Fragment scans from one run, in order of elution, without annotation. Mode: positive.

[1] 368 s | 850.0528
- 155.003 330
- 155.981 277
- 288.945 301
- 347.974 312
- 387.003 277
- 511.501 324
- 655.965 283
- 676.003 416
- 808.005 1000
- 808.996 959

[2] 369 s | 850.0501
- 232.169 221
- 248.881 246
- 251.285 221
- 327.235 192
- 523.969 200
- 563.954 258
- 675.970 279
- 807.996 1000
- 808.976 633
- 809.015 258

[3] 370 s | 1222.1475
- 213.893 197
- 301.142 1000
- 302.145 253
- 319.145 156
- 363.238 156
- 442.184 149
- 697.338 131
- 706.037 211
- 944.965 173
- 1002.593 135

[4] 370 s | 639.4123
- 156.981 251
- 174.967 228
- 175.966 263
- 212.063 263
- 413.231 245
- 435.347 281
- 448.096 335
- 462.680 281
- 606.350 245
- 639.411 1000

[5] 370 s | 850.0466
- 228.912 225
- 236.948 221
- 388.269 244
- 451.959 216
- 467.927 235
- 656.961 216
- 675.973 512
- 795.278 221
- 807.985 1000
- 808.077 329

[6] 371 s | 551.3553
- 199.092 349
- 215.086 269
- 224.112 269
- 224.912 253
- 227.207 263
- 229.095 242
- 259.116 430
- 301.135 349
- 431.874 274
- 551.352 1000

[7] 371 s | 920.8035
- 321.933 260
- 413.937 167
- 453.950 273
- 565.966 311
- 566.954 175
- 657.974 150
- 677.981 992
- 678.964 334
- 789.993 1000
- 790.984 161

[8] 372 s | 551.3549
- 117.957 387
- 163.054 244
- 186.952 239
- 262.952 226
- 267.161 230
- 281.954 222
- 282.185 283
- 293.929 222
- 386.965 261
- 551.358 1000

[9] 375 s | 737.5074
- 285.911 221
- 301.138 212
- 327.228 203
- 347.151 221
- 358.157 243
- 371.170 203
- 413.279 234
- 420.260 252
- 501.981 203
- 737.503 1000

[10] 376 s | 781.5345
- 262.081 397
- 285.837 376
- 371.174 305
- 376.863 291
- 577.000 291
- 693.992 312
- 695.011 369
- 695.179 319
- 779.507 319
- 781.526 1000

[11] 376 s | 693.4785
- 265.884 124
- 301.140 105
- 361.211 100
- 365.178 110
- 420.889 103
- 455.240 115
- 471.498 124
- 492.881 100
- 679.095 115
- 693.474 1000

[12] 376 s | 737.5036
- 117.093 182
- 221.072 199
- 247.949 225
- 260.209 169
- 310.918 208
- 350.302 271
- 389.175 203
- 533.271 174
- 605.125 178
- 737.494 1000

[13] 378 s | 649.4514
- 184.889 93
- 229.242 91
- 317.980 106
- 322.904 82
- 371.155 145
- 375.254 83
- 430.332 82
- 535.291 93
- 632.798 82
- 649.454 1000

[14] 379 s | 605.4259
- 212.884 60
- 226.901 68
- 361.942 69
- 370.825 59
- 419.665 95
- 424.465 71
- 428.818 65
- 467.199 77
- 502.846 69
- 605.422 1000

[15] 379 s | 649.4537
- 143.988 206
- 178.050 157
- 226.961 141
- 234.187 141
- 350.291 153
- 498.936 206
- 516.836 169
- 546.371 198
- 646.419 190
- 649.445 1000

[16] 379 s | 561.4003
- 124.997 259
- 132.059 227
- 188.924 199
- 262.120 204
- 312.112 199
- 375.219 264
- 404.935 241
- 479.811 204
- 545.869 273
- 561.396 1000

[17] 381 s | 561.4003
- 111.042 80
- 185.887 88
- 187.982 83
- 230.833 75
- 238.891 80
- 298.836 73
- 326.857 93
- 341.773 78
- 556.264 91
- 561.397 1000

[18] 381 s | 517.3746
- 183.081 86
- 189.886 86
- 254.946 76
- 274.907 82
- 298.750 73
- 316.204 108
- 347.284 82
- 361.900 73
- 432.474 104
- 517.370 1000

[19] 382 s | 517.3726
- 133.987 82
- 161.029 69
- 330.071 68
- 333.090 68
- 337.942 97
- 451.955 69
- 453.929 68
- 455.860 84
- 503.516 68
- 517.371 1000

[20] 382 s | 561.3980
- 127.154 141
- 262.897 149
- 301.152 177
- 371.239 173
- 390.248 157
- 438.875 161
- 454.900 177
- 492.320 235
- 535.208 141
- 561.397 1000

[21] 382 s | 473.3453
- 192.133 129
- 213.899 96
- 246.788 98
- 273.098 98
- 281.319 83
- 309.026 83
- 387.747 98
- 429.301 142
- 457.328 111
- 473.345 1000

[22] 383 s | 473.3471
- 111.076 89
- 133.086 89
- 204.942 95
- 213.966 102
- 246.869 89
- 333.846 119
- 383.889 117
- 403.182 87
- 471.347 82
- 473.343 1000

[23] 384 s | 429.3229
- 97.990 131
- 134.096 93
- 192.133 88
- 201.981 93
- 252.245 113
- 257.980 99
- 274.181 113
- 342.350 122
- 352.848 111
- 429.319 1000

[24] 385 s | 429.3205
- 132.927 209
- 133.097 164
- 135.105 164
- 156.090 192
- 200.115 157
- 294.930 188
- 298.141 178
- 311.287 160
- 340.196 153
- 429.322 1000

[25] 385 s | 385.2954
- 191.106 218
- 193.875 175
- 207.036 162
- 248.030 192
- 261.138 167
- 274.973 252
- 283.034 201
- 323.115 192
- 326.217 333
- 385.291 1000

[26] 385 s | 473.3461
- 152.012 243
- 191.042 201
- 200.070 196
- 205.056 206
- 207.073 224
- 227.150 206
- 243.152 262
- 315.285 229
- 408.105 206
- 473.350 1000

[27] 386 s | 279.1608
- 91.052 415
- 107.073 481
- 125.994 358
- 136.994 472
- 144.079 425
- 149.027 1000
- 158.935 481
- 177.034 358
- 178.925 358
- 243.124 321

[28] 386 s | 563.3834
- 111.124 690
- 227.120 761
- 246.994 648
- 250.910 577
- 256.961 648
- 277.868 606
- 282.268 606
- 310.315 591
- 561.397 577
- 561.403 1000

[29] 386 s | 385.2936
- 122.095 151
- 150.065 117
- 236.024 166
- 244.878 145
- 260.858 126
- 265.829 132
- 329.148 108
- 371.304 92
- 383.242 151
- 385.291 1000

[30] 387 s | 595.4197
- 121.031 62
- 169.078 58
- 184.897 50
- 306.250 61
- 309.205 1000
- 310.205 124
- 311.217 116
- 327.228 59
- 466.515 50
- 506.351 53

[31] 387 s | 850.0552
- 209.950 214
- 241.841 214
- 287.961 240
- 290.252 230
- 361.938 271
- 471.946 214
- 742.401 230
- 808.001 1000
- 809.012 275
- 809.055 265

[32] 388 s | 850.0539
- 199.862 271
- 309.218 252
- 328.922 225
- 514.300 216
- 540.729 220
- 561.973 234
- 612.728 243
- 675.980 587
- 808.003 1000
- 809.006 362

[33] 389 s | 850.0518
- 182.088 141
- 431.930 134
- 495.000 177
- 563.975 175
- 570.341 134
- 593.030 123
- 614.611 144
- 808.006 1000
- 809.021 152
- 809.095 165

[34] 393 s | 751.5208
- 273.243 456
- 317.111 416
- 364.794 376
- 410.867 376
- 419.795 485
- 487.035 386
- 505.165 406
- 606.913 495
- 617.748 406
- 751.511 1000

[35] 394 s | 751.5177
- 149.101 279
- 151.820 292
- 186.014 272
- 245.214 320
- 273.858 245
- 591.170 292
- 651.661 292
- 659.442 265
- 713.975 306
- 751.517 1000

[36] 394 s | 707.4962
- 280.302 732
- 389.905 661
- 400.222 1000
- 421.154 697
- 429.115 697
- 439.208 750
- 492.713 911
- 545.246 732
- 575.729 643
- 579.972 643

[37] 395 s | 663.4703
- 129.986 142
- 165.091 145
- 174.943 123
- 184.884 127
- 223.104 123
- 377.300 139
- 439.188 130
- 598.763 130
- 602.514 157
- 663.463 1000

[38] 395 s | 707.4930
- 226.952 185
- 229.047 210
- 268.047 180
- 306.278 230
- 311.940 205
- 372.955 210
- 455.881 265
- 544.317 195
- 563.465 205
- 707.487 1000

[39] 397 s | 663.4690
- 201.133 263
- 216.910 237
- 253.844 237
- 268.872 247
- 288.928 247
- 308.257 253
- 313.961 247
- 337.112 284
- 367.853 268
- 663.459 1000

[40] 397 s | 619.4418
- 169.127 56
- 226.931 57
- 232.135 78
- 296.936 78
- 362.176 63
- 488.758 72
- 566.559 57
- 575.319 60
- 617.422 88
- 619.436 1000

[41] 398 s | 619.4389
- 111.048 114
- 189.009 84
- 241.872 97
- 242.944 104
- 304.234 99
- 362.059 119
- 367.796 97
- 433.185 84
- 457.825 102
- 619.439 1000

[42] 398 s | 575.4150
- 171.069 95
- 215.137 106
- 246.862 82
- 277.211 91
- 283.165 123
- 296.778 84
- 372.974 93
- 422.855 93
- 569.005 93
- 575.412 1000

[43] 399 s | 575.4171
- 171.097 93
- 228.899 87
- 253.251 78
- 313.904 103
- 434.238 99
- 439.972 74
- 445.286 70
- 474.957 72
- 573.334 126
- 575.416 1000

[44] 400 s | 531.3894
- 165.065 140
- 183.905 106
- 227.927 116
- 253.958 104
- 309.211 116
- 321.949 121
- 414.109 106
- 415.772 125
- 421.313 125
- 531.386 1000

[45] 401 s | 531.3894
- 97.074 83
- 147.114 72
- 152.960 72
- 158.965 83
- 177.116 74
- 252.097 76
- 368.915 70
- 455.036 76
- 459.360 92
- 531.384 1000

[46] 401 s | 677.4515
- 101.063 281
- 135.005 292
- 214.924 310
- 255.158 363
- 269.966 287
- 277.049 310
- 312.819 263
- 351.891 298
- 386.287 292
- 677.448 1000

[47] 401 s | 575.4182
- 117.980 389
- 236.174 400
- 250.176 432
- 255.232 463
- 283.872 400
- 291.144 453
- 396.298 484
- 510.858 516
- 547.311 421
- 575.421 1000

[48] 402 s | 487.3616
- 199.131 118
- 210.983 113
- 224.032 133
- 259.251 100
- 266.842 123
- 269.966 100
- 292.191 108
- 417.153 105
- 477.716 123
- 487.361 1000

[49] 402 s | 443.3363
- 196.110 91
- 244.209 86
- 245.077 114
- 261.994 98
- 264.044 86
- 298.206 153
- 308.243 105
- 338.176 105
- 345.984 100
- 443.337 1000

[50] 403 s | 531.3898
- 142.935 328
- 153.005 370
- 184.881 328
- 215.132 336
- 273.203 353
- 321.925 311
- 351.966 344
- 371.243 319
- 497.336 328
- 531.387 1000

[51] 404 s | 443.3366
- 109.075 120
- 132.964 140
- 179.106 128
- 181.040 163
- 233.225 120
- 236.281 117
- 299.259 120
- 340.828 120
- 389.466 134
- 443.334 1000

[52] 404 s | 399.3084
- 197.134 176
- 274.980 127
- 281.026 142
- 284.842 97
- 326.174 124
- 356.138 161
- 364.255 124
- 368.281 146
- 392.831 127
- 399.309 1000

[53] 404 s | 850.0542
- 167.949 248
- 349.819 204
- 375.871 223
- 460.987 199
- 609.383 219
- 693.975 199
- 737.740 209
- 777.353 219
- 807.996 1000
- 809.002 320

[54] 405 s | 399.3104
- 179.026 102
- 202.114 84
- 225.133 90
- 244.215 88
- 294.185 86
- 299.125 100
- 343.191 116
- 354.198 96
- 396.342 86
- 399.313 1000

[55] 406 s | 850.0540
- 108.084 252
- 145.127 262
- 155.981 248
- 208.022 229
- 241.959 224
- 543.948 329
- 563.950 252
- 675.971 257
- 677.706 229
- 808.005 1000

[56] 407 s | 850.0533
- 175.990 212
- 247.930 163
- 460.970 167
- 500.991 163
- 523.948 186
- 543.948 284
- 563.989 178
- 567.360 174
- 694.057 201
- 808.002 1000

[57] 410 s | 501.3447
- 163.155 812
- 182.088 755
- 189.045 812
- 200.857 717
- 254.898 698
- 301.235 774
- 369.837 1000
- 373.998 755
- 376.801 981
- 472.104 698

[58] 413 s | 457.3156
- 191.948 159
- 204.987 245
- 239.171 227
- 328.233 218
- 339.158 200
- 368.021 236
- 371.174 200
- 400.756 159
- 413.265 168
- 457.321 1000

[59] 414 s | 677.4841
- 117.091 70
- 132.982 70
- 136.076 78
- 226.946 74
- 274.125 74
- 316.767 72
- 517.302 88
- 634.040 72
- 663.163 80
- 677.477 1000

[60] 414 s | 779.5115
- 135.003 202
- 217.159 182
- 365.761 171
- 392.792 155
- 422.147 155
- 572.062 155
- 677.198 198
- 693.979 468
- 714.002 175
- 779.508 1000

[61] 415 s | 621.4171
- 71.966 231
- 126.094 253
- 301.854 297
- 312.292 247
- 330.888 280
- 435.878 247
- 437.792 242
- 582.468 242
- 619.432 247
- 621.412 1000

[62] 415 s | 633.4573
- 163.150 65
- 184.884 75
- 255.938 69
- 310.301 59
- 479.937 67
- 489.921 74
- 539.562 62
- 584.381 74
- 630.347 65
- 633.456 1000

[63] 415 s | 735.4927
- 129.988 1000
- 217.861 918
- 242.200 857
- 306.923 878
- 366.111 1000
- 372.952 857
- 428.213 959
- 432.834 1000
- 468.168 837
- 652.398 857

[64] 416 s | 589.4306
- 150.934 121
- 203.091 163
- 279.220 134
- 378.941 108
- 436.194 173
- 497.296 114
- 586.356 131
- 587.059 203
- 587.875 170
- 589.432 1000

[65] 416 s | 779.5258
- 149.957 550
- 294.031 450
- 364.753 430
- 410.952 410
- 427.291 420
- 693.966 500
- 694.062 450
- 696.030 440
- 697.007 430
- 779.516 1000

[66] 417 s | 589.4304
- 117.094 89
- 276.990 104
- 287.239 84
- 358.787 89
- 438.234 101
- 477.655 84
- 500.956 84
- 545.376 93
- 571.297 88
- 589.427 1000

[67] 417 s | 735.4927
- 107.962 857
- 156.944 898
- 337.108 938
- 345.854 1000
- 371.167 898
- 438.705 857
- 471.403 857
- 505.340 938
- 543.760 938
- 672.375 775

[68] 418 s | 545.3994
- 155.085 161
- 194.849 123
- 295.149 142
- 307.914 120
- 355.714 136
- 447.313 133
- 461.329 180
- 542.615 149
- 543.319 139
- 545.404 1000

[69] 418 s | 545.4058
- 98.100 66
- 184.887 66
- 262.098 57
- 311.192 57
- 379.425 65
- 405.179 65
- 421.244 58
- 463.199 57
- 543.626 76
- 545.399 1000

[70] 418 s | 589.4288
- 147.966 175
- 184.887 163
- 257.264 159
- 291.073 135
- 351.063 163
- 429.338 175
- 479.214 167
- 492.793 199
- 521.448 175
- 589.423 1000

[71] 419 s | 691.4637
- 184.889 132
- 195.249 125
- 226.940 145
- 241.996 132
- 316.892 129
- 433.953 177
- 489.793 177
- 579.964 145
- 688.500 132
- 691.459 1000

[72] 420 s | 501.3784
- 135.121 91
- 165.925 66
- 222.061 77
- 226.949 100
- 264.805 66
- 273.141 93
- 434.206 75
- 444.422 86
- 499.772 86
- 501.376 1000

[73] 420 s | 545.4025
- 129.986 148
- 140.962 247
- 234.080 214
- 269.074 161
- 368.209 185
- 386.471 173
- 489.375 161
- 498.504 148
- 524.990 152
- 545.401 1000

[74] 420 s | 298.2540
- 117.057 187
- 133.080 218
- 171.105 533
- 172.110 191
- 173.116 187
- 184.115 486
- 185.116 214
- 186.104 198
- 198.130 237
- 298.255 1000

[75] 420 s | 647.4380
- 148.082 188
- 150.096 216
- 164.924 193
- 240.170 202
- 309.194 188
- 315.214 268
- 438.354 225
- 477.294 202
- 612.881 244
- 647.435 1000

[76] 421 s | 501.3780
- 156.931 77
- 184.893 81
- 252.157 81
- 255.295 72
- 331.758 81
- 343.762 108
- 398.206 75
- 462.013 73
- 499.347 94
- 501.376 1000

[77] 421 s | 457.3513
- 157.890 81
- 159.073 75
- 186.128 91
- 228.243 73
- 270.192 83
- 335.109 77
- 361.181 117
- 371.796 73
- 418.373 81
- 457.347 1000

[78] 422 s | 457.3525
- 155.092 156
- 195.099 109
- 245.130 112
- 253.838 118
- 285.138 150
- 301.138 127
- 315.112 147
- 368.052 127
- 411.836 138
- 457.349 1000

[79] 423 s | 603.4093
- 110.107 134
- 186.085 120
- 209.900 144
- 251.153 109
- 275.194 101
- 380.158 155
- 383.179 123
- 435.675 114
- 452.814 125
- 603.407 1000

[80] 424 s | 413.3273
- 108.099 778
- 121.022 778
- 136.076 778
- 169.970 1000
- 184.887 945
- 186.911 982
- 190.070 926
- 225.868 926
- 299.989 778
- 397.222 797

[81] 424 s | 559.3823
- 139.153 113
- 162.138 142
- 174.126 142
- 270.706 125
- 277.145 139
- 320.341 119
- 432.242 116
- 493.986 167
- 504.226 113
- 559.378 1000

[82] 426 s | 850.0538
- 288.921 258
- 319.926 273
- 371.918 247
- 431.952 263
- 460.989 247
- 522.298 242
- 595.383 289
- 655.987 237
- 808.007 1000
- 809.013 366

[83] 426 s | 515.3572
- 111.080 134
- 137.097 116
- 169.050 116
- 219.188 148
- 282.693 145
- 308.788 121
- 333.871 140
- 338.125 124
- 345.713 126
- 515.353 1000

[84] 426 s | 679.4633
- 158.963 274
- 265.959 318
- 269.015 280
- 322.217 255
- 392.118 331
- 432.805 306
- 489.304 248
- 512.343 376
- 677.422 331
- 679.464 1000

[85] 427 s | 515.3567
- 106.068 104
- 133.983 109
- 281.233 153
- 315.197 127
- 337.203 101
- 381.203 109
- 433.157 153
- 436.689 137
- 446.299 106
- 515.355 1000

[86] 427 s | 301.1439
- 107.033 867
- 129.055 783
- 131.000 817
- 151.117 717
- 159.101 650
- 187.104 1000
- 187.925 667
- 196.112 700
- 213.102 667
- 281.169 850

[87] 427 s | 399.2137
- 98.981 395
- 128.148 395
- 132.109 426
- 150.128 403
- 156.137 419
- 172.925 457
- 185.122 395
- 243.075 729
- 254.117 372
- 399.213 1000

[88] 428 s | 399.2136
- 129.986 724
- 150.128 759
- 164.105 810
- 169.076 1000
- 210.095 793
- 212.875 914
- 243.067 793
- 263.152 810
- 288.120 759
- 352.283 759

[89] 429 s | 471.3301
- 94.066 155
- 121.101 129
- 184.889 126
- 186.098 126
- 211.093 144
- 216.099 126
- 304.838 117
- 355.218 109
- 397.155 109
- 471.331 1000

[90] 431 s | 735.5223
- 153.093 206
- 224.062 211
- 268.213 215
- 327.220 196
- 371.251 297
- 429.338 263
- 517.184 201
- 565.413 239
- 649.504 225
- 735.518 1000

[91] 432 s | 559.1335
- 159.877 168
- 163.155 197
- 200.147 197
- 208.875 164
- 223.057 164
- 313.930 164
- 336.123 164
- 361.779 197
- 505.340 179
- 559.133 1000

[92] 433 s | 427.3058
- 128.994 185
- 133.035 315
- 158.088 215
- 197.106 200
- 206.117 220
- 254.165 290
- 295.224 295
- 381.250 175
- 425.380 190
- 427.308 1000

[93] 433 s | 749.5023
- 217.101 199
- 342.218 243
- 359.964 239
- 409.365 226
- 483.808 234
- 491.155 208
- 496.325 265
- 613.773 230
- 680.523 257
- 749.500 1000

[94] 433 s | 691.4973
- 216.916 217
- 243.960 222
- 252.872 247
- 260.907 206
- 339.891 278
- 510.471 227
- 577.790 206
- 652.409 247
- 677.095 206
- 691.488 1000

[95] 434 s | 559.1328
- 109.104 981
- 174.128 943
- 214.887 906
- 224.062 1000
- 225.044 887
- 234.114 943
- 285.286 925
- 494.234 962
- 528.635 1000
- 559.133 1000

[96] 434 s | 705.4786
- 226.952 374
- 227.030 257
- 287.121 214
- 329.196 204
- 338.938 209
- 357.785 219
- 431.113 209
- 499.772 223
- 667.584 257
- 705.468 1000

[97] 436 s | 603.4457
- 140.964 229
- 274.142 203
- 278.057 214
- 285.097 208
- 297.183 286
- 314.843 219
- 400.745 260
- 532.017 214
- 601.054 245
- 603.439 1000

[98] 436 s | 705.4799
- 85.076 253
- 226.946 301
- 308.883 253
- 312.207 247
- 314.152 283
- 324.856 259
- 372.168 259
- 385.177 283
- 547.833 247
- 705.480 1000

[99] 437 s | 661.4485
- 117.091 200
- 204.059 231
- 251.153 204
- 327.073 191
- 439.226 204
- 500.252 200
- 535.388 191
- 611.409 182
- 626.366 284
- 661.451 1000

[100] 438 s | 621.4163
- 148.116 202
- 184.893 217
- 272.175 187
- 292.842 187
- 311.299 202
- 417.328 192
- 455.300 217
- 618.432 399
- 619.414 369
- 621.420 1000

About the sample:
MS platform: maXis
Dose: 10 µM
Extract: methanol
Run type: standard
Dataset: NIH Pharmacologically Active Library
